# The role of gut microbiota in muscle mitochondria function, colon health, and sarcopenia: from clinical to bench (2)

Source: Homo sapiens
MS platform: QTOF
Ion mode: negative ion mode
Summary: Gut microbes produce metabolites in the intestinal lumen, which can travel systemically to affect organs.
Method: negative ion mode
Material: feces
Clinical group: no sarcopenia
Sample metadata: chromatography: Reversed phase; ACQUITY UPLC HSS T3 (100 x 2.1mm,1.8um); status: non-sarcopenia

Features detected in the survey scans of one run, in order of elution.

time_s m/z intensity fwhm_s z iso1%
11 103.977 3.1e2 8 - -
17 628.871 4.1e2 30 - -
17 197.962 3.6e2 33 - -
28 103.977 3.0e2 10 - -
34 656.882 3.7e2 35 - -
38 103.977 2.8e2 4 - -
41 207.967 7.4e2 2 - -
41 230.075 6.8e2 2 - -
41 162.941 5.8e2 3 - -
41 101.002 4.7e2 3 - -
41 287.110 5.1e2 2 - -
41 118.969 5.0e2 3 - -
42 485.002 9.8e2 2 - -
42 387.025 7.7e2 2 - -
42 582.977 7.2e2 2 - -
42 560.983 7.1e2 2 - -
42 338.969 5.8e2 2 - -
42 383.004 5.7e2 2 - -
42 576.959 4.6e2 2 - -
42 518.949 4.5e2 2 - -
42 598.952 1.4e3 2 - -
42 352.944 1.4e3 2 - -
42 614.927 1.3e3 2 - -
42 159.965 1.2e3 3 - -
42 532.923 1.1e3 2 - -
42 494.956 1.1e3 2 - -
42 450.921 9.2e2 2 - -
42 420.973 8.5e2 2 - -
42 436.947 8.2e2 2 - -
42 254.968 8.0e2 2 - -
43 213.086 5.8e2 3 - -
43 243.075 1.3e3 3 - -
43 98.957 1.0e3 3 - -
43 412.878 8.1e2 3 - -
44 154.062 1.4e3 3 - -
44 277.974 1.2e3 3 - -
44 259.021 1.0e3 2 - -
44 262.000 7.2e2 2 - -
44 273.038 6.8e2 2 - -
44 260.965 5.4e2 3 - -
44 158.046 1.3e3 2 - -
44 192.988 1.1e3 3 - -
44 140.036 9.8e2 3 - -
44 246.917 9.7e2 2 - -
44 276.938 8.7e2 3 - -
44 115.004 8.6e2 2 - -
44 307.151 8.5e2 3 - -
44 243.989 7.6e2 2 - -
45 80.965 1.4e3 3 - -
45 175.025 1.3e3 2 - -
45 308.098 1.1e3 2 - -
45 207.051 9.1e2 2 - -
45 230.944 7.6e2 2 - -
45 277.032 4.5e2 2 - -
45 170.997 1.1e3 2 - -
45 119.057 7.7e2 2 - -
45 152.986 7.6e2 2 - -
45 168.078 5.9e2 5 - -
45 208.962 5.1e2 3 - -
45 203.066 3.8e2 2 - -
45 319.932 3.3e2 2 - -
46 132.947 8.0e2 2 - -
46 181.072 6.3e2 5 - -
46 228.037 5.7e2 3 - -
46 281.977 1.4e3 4 - -
46 218.040 9.5e2 3 - -
46 143.991 9.0e2 2 - -
46 159.966 8.2e2 2 - -
46 250.030 5.3e2 2 - -
46 243.075 5.1e2 2 - -
46 396.908 4.3e2 2 - -
46 348.007 4.2e2 2 - -
46 95.014 3.3e2 2 - -
47 352.945 1.3e3 2 - -
47 516.950 1.2e3 2 - -
47 450.921 1.2e3 2 - -
47 532.924 1.1e3 2 - -
47 283.028 8.6e2 2 - -
47 299.003 8.4e2 2 - -
47 402.999 7.6e2 2 - -
47 305.023 6.9e2 2 - -
47 256.090 6.1e2 5 - -
47 363.981 5.5e2 2 - -
47 478.981 5.4e2 2 - -
47 186.018 4.8e2 2 - -
47 381.005 3.5e2 2 - -
47 361.161 4.4e2 2 - -
48 196.059 9.9e2 2 - -
48 167.083 8.0e2 2 - -
48 223.138 7.6e2 2 - -
48 284.075 7.5e2 2 - -
48 337.161 1.2e3 2 - -
48 303.119 1.1e3 6 - -
48 171.078 8.1e2 3 - -
48 83.014 7.5e2 3 - -
48 280.103 6.6e2 2 - -
48 149.101 6.2e2 2 - -
48 341.108 6.1e2 7 - -
48 182.046 5.3e2 3 - -
48 981.016 4.5e2 9 - -
48 229.082 4.3e2 4 - -
48 296.134 4.2e2 2 - -
48 55.019 4.0e2 3 - -
48 164.039 3.8e2 4 - -
48 285.110 3.7e2 2 - -
49 146.083 1.2e3 2 - -
49 139.051 1.1e3 2 - -
49 149.046 1.0e3 4 - -
49 335.145 9.2e2 2 - -
49 203.104 8.2e2 2 - -
49 201.088 6.8e2 2 - -
49 360.140 4.8e2 2 - -
49 185.093 4.4e2 2 - -
49 287.130 3.9e2 3 - -
49 213.087 3.6e2 3 - -
49 215.104 3.5e2 3 - -
49 393.150 1.3e3 2 - -
49 156.040 1.2e3 2 - -
49 84.046 9.1e2 3 - -
49 122.025 8.8e2 3 - -
49 156.067 8.6e2 3 - -
49 217.083 7.9e2 2 - -
49 73.030 7.7e2 4 - -
49 96.045 6.0e2 2 - -
49 143.036 6.0e2 8 - -
49 318.129 5.8e2 3 - -
49 277.033 4.2e2 5 - -
50 172.008 1.3e3 4 - -
50 207.051 1.3e3 4 - -
50 193.072 1.3e3 3 - -
50 136.992 1.0e3 3 - -
50 110.960 9.5e2 4 - -
50 216.088 8.2e2 3 - -
50 253.091 8.2e2 4 - -
50 105.019 8.0e2 6 - -
50 112.041 7.9e2 4 - -
50 258.057 7.7e2 4 - -
50 215.032 6.3e2 5 - -
50 318.060 5.9e2 2 - -
50 127.004 5.2e2 2 - -
50 253.056 4.8e2 3 - -
50 405.114 4.5e2 2 - -
50 144.032 4.4e2 3 - -
50 415.144 3.9e2 2 - -
50 526.177 3.7e2 3 - -
50 375.142 3.2e2 2 - -
50 473.150 3.2e2 2 - -
50 363.137 2.3e2 2 - -
50 221.067 1.3e3 4 - -
50 308.098 1.2e3 3 - -
50 413.129 9.2e2 4 - -
50 163.061 9.1e2 4 - -
50 190.071 8.6e2 3 - -
50 206.049 8.4e2 2 - -
50 274.097 7.6e2 3 - -
50 237.061 7.6e2 3 - -
50 243.061 6.8e2 4 - -
50 301.103 6.7e2 3 - -
50 262.092 6.5e2 3 - -
50 117.020 6.5e2 5 - -
50 173.046 6.1e2 2 - -
50 205.035 5.9e2 3 - -
50 383.118 5.8e2 4 - -
50 232.048 5.7e2 3 - -
50 155.004 5.6e2 4 - -
50 291.118 5.6e2 3 - -
50 457.118 5.5e2 2 - -
50 151.008 5.5e2 3 - -
50 259.021 5.4e2 8 - -
50 513.145 5.4e2 2 - -
50 94.030 5.3e2 5 - -
50 227.065 5.1e2 2 - -
50 88.989 5.1e2 9 - -
50 157.014 4.6e2 3 - -
50 261.108 4.2e2 3 - -
50 243.098 4.2e2 3 - -
50 777.227 4.1e2 2 - -
50 256.015 4.0e2 2 - -
50 319.066 3.7e2 2 - -
50 322.114 3.6e2 3 - -
50 93.046 3.2e2 2 - -
51 230.067 1.4e3 3 - -
51 359.075 1.3e3 3 - -
51 249.061 1.2e3 3 - -
51 289.141 1.1e3 2 - -
51 246.062 1.1e3 3 - -
51 219.051 1.1e3 3 - -
51 139.007 1.1e3 4 - -
51 218.067 1.1e3 3 - -
51 197.012 1.0e3 3 - -
51 176.056 1.0e3 4 - -
51 339.093 8.7e2 2 - -
51 217.033 8.6e2 4 - -
51 191.019 7.4e2 3 - -
51 253.003 7.3e2 2 - -
51 421.074 7.3e2 3 - -
51 183.052 7.2e2 2 - -
51 275.085 7.2e2 2 - -
51 263.076 7.1e2 3 - -
51 87.045 6.9e2 2 - -
